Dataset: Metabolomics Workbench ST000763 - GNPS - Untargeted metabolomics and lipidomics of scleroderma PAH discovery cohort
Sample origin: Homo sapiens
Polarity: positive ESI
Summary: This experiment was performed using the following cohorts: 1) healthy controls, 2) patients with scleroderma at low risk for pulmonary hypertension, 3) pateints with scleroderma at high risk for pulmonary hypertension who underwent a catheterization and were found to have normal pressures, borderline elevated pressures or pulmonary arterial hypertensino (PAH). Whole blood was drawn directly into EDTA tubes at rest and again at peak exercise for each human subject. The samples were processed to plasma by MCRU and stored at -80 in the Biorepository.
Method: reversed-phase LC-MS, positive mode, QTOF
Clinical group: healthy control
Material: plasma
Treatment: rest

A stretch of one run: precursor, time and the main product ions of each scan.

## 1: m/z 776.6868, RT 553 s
118.0845 [4%] / 184.0772 [4%] / 348.2910 [5%] / 360.3556 [10%] / 369.3435 [5%] / 385.2784 [5%] / 432.3497 [4%] / 445.1977 [3%] / 577.5227 [3%] / 591.3311 [3%] / 635.5432 [5%] / 640.6277 [100%] / 675.6658 [31%] / 680.6324 [5%] / 682.6373 [5%] / 716.4700 [5%] / 716.5541 [5%] / 740.6445 [6%] / 758.6201 [9%] / 759.6502 [6%] / 759.7195 [14%] / 776.6758 [31%]

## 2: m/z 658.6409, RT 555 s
360.3513 [13%] / 369.3508 [13%] / 638.5952 [2%] / 640.6283 [91%] / 641.5834 [2%] / 658.6468 [100%]

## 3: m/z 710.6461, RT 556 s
250.2558 [1%] / 313.2813 [1%] / 341.2164 [3%] / 367.3398 [4%] / 369.3533 [30%] / 371.3553 [1%] / 385.3326 [2%] / 411.3530 [3%] / 437.3664 [4%] / 437.4003 [1%] / 465.3875 [2%] / 493.4276 [1%] / 523.4834 [3%] / 551.5108 [17%] / 647.5524 [2%] / 647.5806 [2%] / 647.6080 [1%] / 675.6125 [4%] / 692.6833 [4%] / 692.7080 [1%] / 693.6412 [1%] / 710.6436 [100%]

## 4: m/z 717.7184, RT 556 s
59.0640 [81%] / 60.0845 [23%] / 88.1139 [68%] / 89.1164 [8%] / 184.0721 [100%] / 259.2120 [10%] / 282.2796 [34%] / 338.2753 [28%] / 459.3116 [6%] / 602.5237 [29%] / 640.6320 [30%] / 699.6677 [24%] / 700.5154 [24%] / 700.5621 [16%]

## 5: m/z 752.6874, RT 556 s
88.1138 [27%] / 89.1156 [2%] / 165.0867 [1%] / 324.2971 [1%] / 361.2674 [1%] / 367.3404 [4%] / 369.3517 [3%] / 389.2908 [1%] / 392.2929 [2%] / 455.3997 [1%] / 611.5337 [2%] / 611.5450 [1%] / 647.5919 [3%] / 661.6554 [1%] / 664.6540 [2%] / 693.5919 [1%] / 711.3721 [2%] / 711.4053 [2%] / 734.7473 [3%] / 735.6912 [1%] / 750.2274 [2%] / 752.6895 [100%]

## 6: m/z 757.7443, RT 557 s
88.1166 [3%] / 100.1145 [29%] / 184.0755 [57%] / 337.2373 [28%] / 338.2418 [13%] / 361.2755 [9%] / 389.2733 [10%] / 501.4784 [4%] / 645.5480 [4%] / 669.5544 [62%] / 696.5688 [4%] / 697.5634 [9%] / 697.5929 [95%] / 699.4960 [4%] / 722.5013 [13%] / 739.7087 [4%] / 755.1936 [4%] / 757.7527 [100%]

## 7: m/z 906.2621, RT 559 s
147.0649 [1%] / 207.0329 [1%] / 221.0851 [4%] / 266.9986 [1%] / 281.0508 [4%] / 295.1015 [1%] / 341.0183 [5%] / 355.0702 [12%] / 369.1228 [1%] / 415.0343 [1%] / 429.0888 [18%] / 503.1079 [2%] / 889.2547 [1%] / 906.2609 [100%]

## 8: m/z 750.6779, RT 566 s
88.1129 [100%] / 339.2915 [3%] / 361.2708 [3%] / 451.3782 [7%] / 453.3991 [4%] / 477.3889 [4%] / 479.4086 [8%] / 493.4290 [9%] / 494.4921 [3%] / 505.4224 [4%] / 507.4440 [5%] / 521.4619 [5%] / 522.5320 [3%] / 533.4625 [3%] / 549.4867 [18%] / 550.5594 [4%] / 609.5247 [3%] / 715.5912 [9%] / 715.6634 [8%] / 732.7186 [6%] / 733.6149 [3%] / 733.6700 [3%]

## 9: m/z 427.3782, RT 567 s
88.1106 [18%] / 88.1175 [98%] / 102.1282 [73%] / 139.1196 [31%] / 185.1103 [18%] / 185.1233 [89%] / 226.1214 [39%] / 239.1397 [81%] / 266.1935 [85%] / 289.9380 [89%] / 297.2377 [67%] / 339.2090 [24%] / 344.2053 [73%] / 367.2244 [100%]

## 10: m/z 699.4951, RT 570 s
120.9672 [1%] / 429.2428 [1%] / 579.5334 [19%] / 601.5137 [26%] / 664.6428 [1%] / 682.5303 [1%] / 699.4903 [100%]

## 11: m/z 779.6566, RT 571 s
193.0150 [3%] / 210.0124 [1%] / 221.0471 [11%] / 222.0477 [7%] / 237.0444 [1%] / 238.0402 [2%] / 461.2979 [2%] / 462.2940 [3%] / 473.3279 [9%] / 474.3307 [17%] / 490.3252 [2%] / 491.3360 [2%] / 492.3471 [1%] / 580.5395 [1%] / 714.5751 [3%] / 726.6128 [9%] / 732.5740 [2%] / 743.4516 [4%] / 744.6240 [98%] / 761.6583 [5%] / 762.6341 [10%] / 779.6580 [100%]

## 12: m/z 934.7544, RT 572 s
88.1135 [3%] / 337.2682 [1%] / 339.2876 [3%] / 589.4800 [1%] / 599.5052 [2%] / 601.5250 [1%] / 613.4807 [3%] / 615.4959 [4%] / 621.4785 [1%] / 623.4978 [38%] / 625.5187 [15%] / 635.4540 [1%] / 635.4813 [1%] / 647.5015 [2%] / 649.5316 [1%] / 749.4392 [1%] / 827.6516 [1%] / 857.7036 [1%] / 857.7194 [1%] / 899.7438 [1%] / 917.7234 [13%] / 934.7469 [100%]

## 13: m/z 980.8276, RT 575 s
291.2319 [7%] / 347.2573 [2%] / 429.0899 [1%] / 655.4922 [12%] / 895.6821 [1%] / 963.7301 [100%]

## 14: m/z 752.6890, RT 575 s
88.1127 [15%] / 392.2907 [1%] / 453.3921 [2%] / 467.3912 [1%] / 479.4096 [2%] / 481.4267 [4%] / 493.4215 [4%] / 495.4367 [1%] / 507.4402 [3%] / 509.4561 [3%] / 521.4527 [3%] / 535.4697 [3%] / 537.5015 [1%] / 549.4905 [2%] / 563.4977 [1%] / 577.5179 [1%] / 611.5189 [1%] / 611.5538 [1%] / 717.6164 [1%] / 750.2951 [2%] / 752.6855 [100%]

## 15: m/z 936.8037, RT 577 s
88.1136 [12%] / 337.2746 [2%] / 339.2938 [3%] / 575.5015 [10%] / 599.5035 [20%] / 601.5170 [50%] / 613.4757 [3%] / 621.4933 [2%] / 623.5027 [11%] / 624.5048 [2%] / 625.5146 [100%] / 627.5352 [17%] / 637.4888 [4%] / 639.4955 [7%] / 649.5205 [4%] / 901.7380 [3%] / 916.7188 [2%] / 919.7385 [34%]

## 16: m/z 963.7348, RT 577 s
88.1136 [19%] / 89.1173 [2%] / 291.2311 [10%] / 347.2561 [2%] / 649.5031 [2%] / 650.5161 [2%] / 651.5251 [3%] / 652.5131 [1%] / 652.5306 [2%] / 655.4902 [10%] / 676.5113 [1%] / 780.6871 [1%] / 821.6806 [1%] / 895.6834 [1%] / 897.6614 [2%] / 897.6932 [5%] / 905.7139 [1%] / 928.8105 [1%] / 945.7367 [3%] / 946.7592 [4%] / 960.6941 [2%] / 963.7211 [100%]

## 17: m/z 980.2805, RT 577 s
207.0318 [1%] / 221.0852 [3%] / 281.0521 [7%] / 291.2330 [3%] / 295.1037 [1%] / 341.0192 [3%] / 347.2581 [1%] / 355.0719 [6%] / 369.1201 [1%] / 415.0362 [2%] / 429.0889 [11%] / 503.1073 [8%] / 655.4757 [2%] / 655.5083 [2%] / 822.6775 [1%] / 895.6765 [2%] / 897.6819 [2%] / 898.7005 [8%] / 922.6974 [2%] / 963.7258 [38%] / 977.1161 [1%] / 980.2756 [100%]

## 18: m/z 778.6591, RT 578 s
221.0473 [18%] / 237.0428 [4%] / 461.2921 [8%] / 473.3293 [34%] / 479.4111 [5%] / 481.4253 [9%] / 489.3260 [5%] / 491.3390 [4%] / 493.4254 [3%] / 505.4302 [3%] / 507.4371 [6%] / 519.4390 [5%] / 522.5200 [4%] / 533.4577 [3%] / 547.4731 [4%] / 561.4901 [8%] / 575.4979 [4%] / 713.5804 [3%] / 725.6099 [10%] / 731.5843 [4%] / 743.6200 [100%] / 761.6342 [7%]

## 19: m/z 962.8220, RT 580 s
88.1130 [12%] / 599.5001 [1%] / 601.5189 [1%] / 613.4730 [1%] / 649.5222 [2%] / 651.5334 [10%] / 665.5024 [1%] / 927.7763 [1%] / 927.8218 [1%] / 945.7557 [6%] / 962.8123 [100%]

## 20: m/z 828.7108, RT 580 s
236.2369 [1%] / 264.2671 [4%] / 507.4363 [1%] / 509.4508 [3%] / 530.5303 [4%] / 531.4335 [5%] / 533.4545 [3%] / 535.4651 [1%] / 548.5345 [2%] / 555.4470 [2%] / 561.4836 [5%] / 569.4646 [3%] / 571.4691 [6%] / 573.4905 [17%] / 575.5057 [2%] / 587.4971 [2%] / 599.4941 [2%] / 601.5182 [4%] / 769.4848 [2%] / 810.7651 [26%] / 811.6793 [6%] / 828.7033 [100%]

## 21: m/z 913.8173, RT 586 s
88.1133 [3%] / 339.2888 [1%] / 599.4998 [2%] / 600.5087 [2%] / 601.5182 [52%] / 602.5220 [100%] / 603.5336 [13%] / 604.5374 [29%] / 613.4837 [2%] / 614.4854 [6%] / 615.4918 [1%] / 616.5003 [2%] / 626.5228 [1%] / 878.7285 [3%] / 896.7414 [37%]

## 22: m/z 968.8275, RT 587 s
203.1802 [5%] / 269.2261 [4%] / 287.2380 [4%] / 311.2374 [5%] / 337.2751 [16%] / 621.4878 [22%] / 623.5020 [100%] / 647.5030 [88%] / 649.5171 [23%] / 671.4998 [23%] / 697.5177 [4%] / 899.7028 [6%] / 900.7198 [8%] / 951.7423 [36%]

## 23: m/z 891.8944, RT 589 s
88.1134 [100%] / 317.2078 [23%] / 575.5026 [37%] / 576.5005 [33%] / 577.5109 [22%] / 578.5308 [41%] / 594.5001 [21%] / 597.4961 [24%] / 601.5026 [43%] / 602.5495 [29%] / 603.5085 [46%] / 603.5380 [26%] / 604.5226 [72%] / 617.5093 [63%] / 618.5229 [79%] / 804.7735 [83%] / 823.6869 [41%] / 856.7360 [52%] / 874.7075 [40%] / 874.7314 [48%] / 874.7739 [78%] / 874.8129 [27%]

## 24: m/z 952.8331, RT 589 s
74.0983 [2%] / 88.1141 [1%] / 100.1110 [1%] / 102.1280 [15%] / 369.0222 [1%] / 573.4738 [1%] / 593.2646 [2%] / 599.4990 [1%] / 601.5046 [2%] / 601.5223 [1%] / 621.2653 [1%] / 621.2869 [2%] / 623.5508 [1%] / 627.5027 [1%] / 655.4876 [1%] / 845.5448 [4%] / 863.5662 [2%] / 905.6314 [1%] / 905.6651 [1%] / 935.6987 [5%] / 935.7282 [4%] / 952.8253 [100%]

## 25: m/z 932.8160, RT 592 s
88.1122 [6%] / 201.1611 [4%] / 263.2379 [4%] / 281.2260 [4%] / 299.2375 [5%] / 337.2738 [9%] / 339.2841 [3%] / 599.5038 [100%] / 603.5396 [6%] / 633.4686 [4%] / 633.4952 [4%] / 633.5395 [12%] / 635.5013 [79%] / 637.5078 [8%] / 647.5015 [3%] / 649.5190 [5%] / 651.5282 [5%] / 847.6752 [5%] / 850.6948 [32%] / 874.6962 [13%] / 897.7385 [5%] / 915.7392 [74%]

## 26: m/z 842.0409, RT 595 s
603.5399 [88%] / 776.5419 [100%]

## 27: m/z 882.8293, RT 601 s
269.2271 [5%] / 285.2212 [5%] / 287.2372 [8%] / 299.2566 [7%] / 337.2712 [6%] / 339.2911 [8%] / 549.4882 [6%] / 561.4872 [100%] / 563.5032 [81%] / 575.5048 [7%] / 583.4703 [16%] / 585.4863 [25%] / 587.5020 [5%] / 597.4879 [10%] / 599.5010 [8%] / 601.5179 [15%] / 609.4849 [11%] / 611.5050 [6%] / 623.5020 [31%] / 625.5169 [17%] / 864.8135 [32%] / 865.7255 [56%]

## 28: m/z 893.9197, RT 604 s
88.1132 [100%] / 89.1168 [30%] / 323.0983 [14%] / 576.3783 [19%] / 577.5163 [16%] / 578.4973 [8%] / 578.5259 [18%] / 579.5262 [16%] / 580.5221 [18%] / 604.5363 [17%] / 605.5391 [32%] / 806.6083 [8%] / 816.6381 [22%] / 825.6849 [12%] / 828.6671 [67%] / 846.6744 [13%] / 858.7083 [62%] / 858.7538 [11%] / 876.7020 [15%] / 876.7343 [22%] / 890.9479 [11%] / 893.9203 [14%]

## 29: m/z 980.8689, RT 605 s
60.0824 [1%] / 88.1132 [1%] / 100.1137 [1%] / 102.1281 [21%] / 291.2357 [1%] / 587.5122 [1%] / 601.5206 [2%] / 625.5189 [1%] / 647.5105 [1%] / 649.5283 [1%] / 652.6035 [1%] / 655.4997 [1%] / 945.7957 [1%] / 963.7311 [8%] / 977.7449 [1%] / 980.8599 [100%]

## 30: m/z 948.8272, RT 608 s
263.2365 [2%] / 295.2417 [2%] / 297.2589 [2%] / 313.2530 [5%] / 315.2684 [4%] / 337.2737 [6%] / 339.2887 [4%] / 599.5034 [49%] / 601.5185 [51%] / 602.5227 [7%] / 603.5272 [7%] / 625.5195 [8%] / 626.5233 [7%] / 627.5254 [11%] / 648.5060 [2%] / 649.5174 [46%] / 651.5339 [100%] / 653.5516 [6%] / 913.7642 [6%] / 931.7741 [82%] / 945.7699 [2%]

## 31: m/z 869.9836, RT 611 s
184.0712 [32%] / 252.2704 [16%] / 264.2677 [43%] / 265.2758 [96%] / 313.2788 [24%] / 553.5067 [24%] / 569.4946 [16%] / 574.4972 [41%] / 575.4911 [8%] / 575.5057 [33%] / 588.6205 [25%] / 597.4935 [62%] / 598.4479 [8%] / 598.4893 [8%] / 599.4927 [42%] / 600.5109 [8%] / 603.5359 [33%] / 768.5884 [28%] / 782.5519 [100%] / 782.5916 [48%] / 852.8331 [82%]

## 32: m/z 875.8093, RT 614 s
261.2223 [4%] / 262.2231 [5%] / 263.2343 [4%] / 314.2753 [4%] / 339.2857 [4%] / 573.4850 [5%] / 574.4902 [21%] / 575.4963 [51%] / 576.5013 [85%] / 577.5108 [85%] / 578.5163 [100%] / 579.5258 [49%] / 580.5277 [40%] / 599.4997 [5%] / 600.5024 [31%] / 601.5115 [81%] / 602.5158 [77%] / 603.5283 [14%] / 604.5301 [18%] / 840.7401 [9%] / 858.7514 [75%] / 872.9839 [4%]

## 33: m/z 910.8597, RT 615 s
203.1789 [4%] / 262.2537 [7%] / 269.2258 [6%] / 287.2367 [9%] / 327.2893 [5%] / 337.2750 [4%] / 339.2890 [5%] / 563.5014 [9%] / 577.5192 [28%] / 589.5177 [100%] / 591.5320 [19%] / 599.5014 [5%] / 611.5029 [23%] / 612.6070 [10%] / 613.5181 [28%] / 623.5018 [28%] / 625.5160 [9%] / 630.6177 [6%] / 637.5154 [17%] / 875.7471 [4%] / 892.8455 [55%] / 893.7589 [45%]

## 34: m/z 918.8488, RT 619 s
88.1137 [51%] / 575.5042 [1%] / 603.5345 [2%] / 605.5487 [1%] / 612.8840 [1%] / 613.8921 [13%] / 614.8955 [11%] / 615.9049 [1%] / 901.7792 [1%] / 915.9039 [2%] / 918.8442 [100%]

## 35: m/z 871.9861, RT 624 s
263.2628 [11%] / 571.4672 [21%] / 572.5829 [16%] / 573.4799 [63%] / 574.4953 [85%] / 574.5841 [16%] / 575.4877 [16%] / 576.5184 [32%] / 576.5886 [53%] / 577.5226 [21%] / 597.4882 [22%] / 598.4763 [22%] / 598.4984 [19%] / 599.4708 [32%] / 600.4984 [49%] / 601.4924 [22%] / 614.6061 [27%] / 615.6213 [22%] / 854.7184 [90%] / 854.7719 [13%] / 854.8204 [100%] / 857.7579 [13%]

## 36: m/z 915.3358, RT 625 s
609.8675 [5%] / 610.8740 [48%] / 611.8811 [52%] / 612.8864 [33%] / 613.8923 [13%] / 614.8969 [2%] / 896.8693 [1%] / 912.4108 [1%] / 915.3329 [100%]

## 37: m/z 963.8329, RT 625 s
80.0500 [2%] / 102.1265 [1%] / 610.8654 [3%] / 611.8484 [1%] / 611.8734 [2%] / 612.8970 [1%] / 616.5250 [2%] / 617.5481 [5%] / 618.5546 [7%] / 635.6586 [2%] / 655.4926 [1%] / 662.5186 [1%] / 876.7615 [1%] / 881.7456 [9%] / 905.7556 [58%] / 919.7406 [3%] / 928.8257 [1%] / 945.8681 [2%] / 945.9071 [2%] / 946.8029 [4%] / 946.8424 [1%] / 963.8195 [100%]

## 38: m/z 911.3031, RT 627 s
580.5339 [1%] / 605.8293 [1%] / 606.8159 [1%] / 606.8445 [21%] / 607.8549 [19%] / 608.8600 [15%] / 609.8676 [13%] / 610.8536 [3%] / 610.8859 [8%] / 611.8771 [5%] / 611.8998 [1%] / 612.8898 [5%] / 613.8866 [3%] / 625.4981 [1%] / 628.5074 [1%] / 864.6089 [1%] / 894.7575 [2%] / 911.3086 [100%]

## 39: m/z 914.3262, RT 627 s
264.2702 [3%] / 265.2714 [1%] / 287.2398 [1%] / 591.5294 [3%] / 592.5418 [4%] / 593.5400 [3%] / 601.5141 [3%] / 608.8628 [3%] / 609.8682 [26%] / 610.8738 [32%] / 611.8792 [20%] / 612.8879 [11%] / 613.8903 [5%] / 614.5238 [3%] / 615.5352 [5%] / 615.6177 [1%] / 616.5377 [2%] / 617.5484 [4%] / 626.5226 [2%] / 895.8620 [14%] / 896.7980 [2%] / 914.3257 [100%]

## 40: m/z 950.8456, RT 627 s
203.1801 [1%] / 265.2534 [2%] / 269.2257 [1%] / 295.2444 [3%] / 311.2380 [2%] / 313.2544 [6%] / 339.2909 [3%] / 341.3042 [3%] / 601.5203 [1%] / 603.5357 [100%] / 605.5510 [28%] / 623.5029 [2%] / 625.5203 [1%] / 627.5353 [6%] / 629.5519 [13%] / 631.5641 [4%] / 649.5195 [20%] / 651.5348 [33%] / 653.5499 [10%] / 677.5552 [2%] / 915.7805 [2%] / 933.7924 [25%]

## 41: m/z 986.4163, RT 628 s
60.0834 [1%] / 88.1147 [18%] / 89.1172 [1%] / 102.1285 [19%] / 103.1326 [3%] / 116.1426 [3%] / 116.1494 [1%] / 641.5452 [4%] / 986.4216 [100%]

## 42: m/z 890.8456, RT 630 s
575.5025 [7%] / 576.5062 [9%] / 577.5095 [9%] / 578.5219 [4%] / 579.5258 [4%] / 588.5070 [4%] / 589.5175 [25%] / 590.5215 [73%] / 591.5260 [100%] / 592.5377 [64%] / 593.5406 [73%] / 601.5187 [17%] / 602.5225 [64%] / 603.5253 [77%] / 604.5351 [14%] / 605.5397 [15%] / 615.5342 [3%] / 616.5388 [11%] / 617.5417 [18%] / 619.5600 [3%] / 855.7731 [4%] / 873.7814 [26%]

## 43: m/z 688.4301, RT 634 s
161.1407 [3%] / 177.1117 [2%] / 179.1820 [2%] / 243.2181 [6%] / 369.3304 [5%] / 369.3564 [100%]

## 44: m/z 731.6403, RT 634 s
59.0630 [92%] / 184.0701 [75%] / 369.3538 [25%] / 672.5852 [100%] / 714.6797 [34%] / 731.6502 [34%]

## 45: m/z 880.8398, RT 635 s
550.4921 [4%] / 551.4944 [4%] / 577.5123 [14%] / 578.5204 [44%] / 579.5256 [91%] / 580.5300 [100%] / 581.5361 [69%] / 582.5424 [10%] / 583.5447 [6%] / 603.5242 [3%] / 604.5392 [18%] / 605.5409 [49%] / 606.5460 [60%] / 607.5499 [47%] / 609.5707 [2%] / 863.7946 [6%]

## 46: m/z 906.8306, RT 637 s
369.3524 [1%] / 575.4987 [1%] / 576.5079 [3%] / 577.5157 [3%] / 602.5229 [2%] / 603.5272 [7%] / 604.5342 [12%] / 605.5367 [17%] / 606.5461 [17%] / 607.5531 [14%] / 608.5635 [10%] / 609.5651 [7%] / 631.5662 [1%] / 632.5707 [2%] / 633.5772 [2%] / 634.5886 [1%] / 635.5890 [1%] / 889.8098 [3%] / 906.8329 [100%]

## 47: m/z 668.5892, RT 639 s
135.1173 [2%] / 136.1204 [1%] / 147.1170 [3%] / 148.1198 [2%] / 149.1317 [2%] / 161.1326 [3%] / 162.1362 [2%] / 175.1484 [2%] / 176.1518 [1%] / 189.1633 [1%] / 203.1788 [1%] / 233.2257 [1%] / 234.2298 [1%] / 243.2104 [2%] / 244.2135 [2%] / 258.2299 [1%] / 259.2412 [2%] / 260.2459 [1%] / 288.2771 [2%] / 369.3524 [46%] / 370.3558 [100%] / 371.3594 [77%]

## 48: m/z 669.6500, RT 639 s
135.1162 [2%] / 136.1202 [1%] / 147.1172 [2%] / 148.1200 [2%] / 149.1293 [2%] / 161.1320 [2%] / 162.1354 [2%] / 175.1478 [1%] / 176.1516 [1%] / 234.2294 [1%] / 243.2090 [1%] / 244.2141 [2%] / 245.2187 [1%] / 258.2326 [1%] / 259.2368 [1%] / 260.2448 [2%] / 289.2811 [1%] / 369.3522 [23%] / 370.3555 [79%] / 371.3594 [100%] / 372.3629 [44%] / 652.5999 [1%]

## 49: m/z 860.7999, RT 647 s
537.5172 [6%] / 559.5134 [7%] / 561.5255 [13%] / 563.4868 [6%] / 563.5206 [7%] / 563.5444 [23%] / 565.5592 [36%] / 573.4850 [5%] / 575.5066 [9%] / 577.5125 [3%] / 587.5393 [45%] / 589.5375 [5%] / 589.5694 [2%] / 601.5200 [8%] / 601.5472 [3%] / 603.5195 [3%] / 603.5387 [8%] / 759.5628 [8%] / 843.7809 [14%] / 843.8171 [8%] / 843.8632 [3%] / 860.8002 [100%]

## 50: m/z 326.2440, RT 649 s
84.0813 [3%] / 85.0450 [4%] / 88.1133 [100%] / 89.1183 [12%] / 127.1246 [5%] / 171.1143 [6%] / 181.0232 [5%] / 225.1573 [8%] / 238.1668 [2%] / 239.1458 [2%] / 243.1424 [12%] / 243.1688 [4%] / 265.9604 [2%] / 267.1367 [4%] / 284.1648 [6%] / 284.1891 [5%] / 291.2245 [6%] / 309.0678 [6%] / 309.2190 [14%] / 309.2376 [12%] / 326.2482 [50%]

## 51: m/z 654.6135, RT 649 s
109.1027 [1%] / 123.1162 [1%] / 135.1156 [2%] / 147.1176 [3%] / 149.1311 [2%] / 161.1349 [4%] / 175.1481 [3%] / 189.1663 [3%] / 203.1784 [2%] / 229.1988 [2%] / 233.2260 [2%] / 243.2091 [2%] / 247.2379 [2%] / 257.2298 [2%] / 271.2448 [1%] / 285.2627 [1%] / 287.2698 [2%] / 311.2851 [2%] / 367.3381 [28%] / 369.3529 [100%] / 381.3523 [10%] / 654.6198 [40%]

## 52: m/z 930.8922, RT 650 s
263.2368 [2%] / 369.3378 [1%] / 573.4862 [2%] / 575.5049 [8%] / 577.5197 [2%] / 601.5203 [65%] / 603.5350 [39%] / 605.5497 [11%] / 629.5520 [31%] / 631.5663 [100%] / 633.5825 [76%] / 657.5840 [9%] / 659.5997 [3%] / 895.8111 [3%] / 912.9174 [2%] / 913.8247 [17%] / 927.8690 [2%]

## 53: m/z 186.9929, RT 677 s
54.9440 [1%] / 60.0869 [1%] / 67.9385 [3%] / 70.0684 [2%] / 85.9438 [3%] / 86.0318 [1%] / 104.9931 [100%] / 105.0280 [2%] / 109.9529 [2%] / 110.9514 [6%] / 113.9496 [2%] / 113.9704 [3%] / 127.0871 [3%] / 127.9554 [40%] / 128.0954 [3%] / 142.9364 [2%] / 145.0957 [6%] / 145.9599 [4%] / 145.9737 [1%] / 169.9674 [65%] / 170.0794 [2%] / 186.9951 [69%]

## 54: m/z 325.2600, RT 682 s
84.0810 [4%] / 88.1128 [100%] / 102.1267 [5%] / 127.0866 [5%] / 139.0109 [4%] / 181.0590 [5%] / 182.1268 [4%] / 196.1456 [8%] / 208.1685 [6%] / 223.1042 [9%] / 224.0669 [5%] / 224.1092 [4%] / 224.1295 [4%] / 224.1768 [8%] / 238.1568 [18%] / 242.1512 [4%] / 242.1859 [10%] / 264.9888 [11%] / 266.1839 [7%] / 283.1594 [7%] / 283.1865 [6%] / 325.2596 [71%]

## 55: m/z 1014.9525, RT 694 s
601.5182 [18%] / 603.5361 [1%] / 629.5436 [1%] / 715.6598 [20%] / 717.6740 [19%] / 741.6763 [1%] / 997.9136 [3%] / 1014.9412 [100%]

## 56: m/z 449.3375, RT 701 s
59.0630 [43%] / 88.1128 [1%] / 102.1284 [2%] / 323.2159 [1%] / 348.1971 [1%] / 350.3488 [1%] / 361.0092 [1%] / 362.2245 [1%] / 365.1859 [1%] / 366.1783 [1%] / 366.2144 [3%] / 388.9452 [1%] / 389.0325 [1%] / 407.2423 [1%] / 414.2918 [1%] / 432.1852 [1%] / 432.3216 [1%] / 449.3410 [100%]

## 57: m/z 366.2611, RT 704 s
84.0813 [2%] / 88.1128 [70%] / 102.1281 [2%] / 127.0857 [1%] / 139.0154 [1%] / 181.0602 [1%] / 196.1435 [1%] / 201.0456 [10%] / 223.1058 [3%] / 279.0936 [100%] / 279.1810 [2%] / 281.1701 [1%] / 282.1836 [3%] / 283.1758 [2%] / 283.2117 [2%] / 296.9157 [2%] / 306.1566 [1%] / 314.9274 [1%] / 324.1589 [1%] / 324.1923 [3%] / 331.2491 [5%] / 366.2636 [25%]

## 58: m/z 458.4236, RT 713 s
59.0623 [1%] / 88.1132 [100%] / 89.1184 [2%] / 102.1275 [8%] / 132.1383 [4%] / 173.0422 [3%] / 174.0452 [3%] / 285.1645 [2%] / 286.1710 [2%] / 315.1814 [4%] / 357.2179 [1%] / 371.2383 [5%] / 375.1994 [2%] / 397.2917 [1%] / 398.2972 [32%] / 423.3316 [1%] / 440.2164 [2%] / 441.2770 [6%] / 441.3039 [3%] / 441.3291 [9%] / 458.4219 [65%]

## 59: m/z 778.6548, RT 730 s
116.1434 [6%] / 193.0152 [3%] / 209.0100 [2%] / 221.0472 [19%] / 237.0422 [3%] / 461.2957 [6%] / 473.3286 [29%] / 489.3204 [3%] / 491.3375 [2%] / 579.5355 [2%] / 701.5715 [2%] / 713.5726 [3%] / 725.6141 [11%] / 731.5871 [3%] / 743.6218 [100%] / 760.6458 [3%] / 761.6335 [12%] / 778.6569 [84%]

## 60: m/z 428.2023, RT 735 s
60.0817 [2%] / 88.1133 [72%] / 102.1282 [100%] / 107.9682 [1%] / 116.1426 [3%] / 184.0791 [1%] / 185.1185 [2%] / 238.9760 [4%] / 264.9520 [2%] / 271.1541 [2%] / 323.9503 [4%] / 324.0320 [2%] / 327.0772 [1%] / 341.1801 [1%] / 342.9305 [5%] / 343.1324 [2%] / 345.9899 [4%] / 356.8772 [2%] / 367.9335 [2%] / 367.9561 [3%] / 367.9935 [2%] / 428.2000 [85%]

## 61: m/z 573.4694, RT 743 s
59.0633 [21%] / 88.1127 [3%] / 455.2306 [4%] / 513.1663 [2%] / 513.1945 [3%] / 538.3198 [3%] / 556.4243 [7%] / 573.4674 [100%]

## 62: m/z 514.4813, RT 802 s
88.1128 [96%] / 102.1303 [6%] / 116.1427 [5%] / 240.9462 [1%] / 328.2016 [3%] / 329.2090 [3%] / 413.2664 [61%] / 497.3059 [2%] / 497.3453 [4%] / 497.3956 [3%] / 497.4586 [12%] / 514.4836 [100%]

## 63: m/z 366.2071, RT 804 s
84.0811 [1%] / 88.1134 [56%] / 102.1290 [1%] / 181.0601 [1%] / 201.0473 [11%] / 223.1070 [4%] / 263.0197 [2%] / 265.1259 [1%] / 279.0934 [100%] / 279.1871 [1%] / 280.9240 [1%] / 282.1828 [2%] / 283.1718 [1%] / 283.2147 [2%] / 296.9154 [1%] / 324.1942 [3%] / 331.2488 [3%] / 349.2901 [1%]
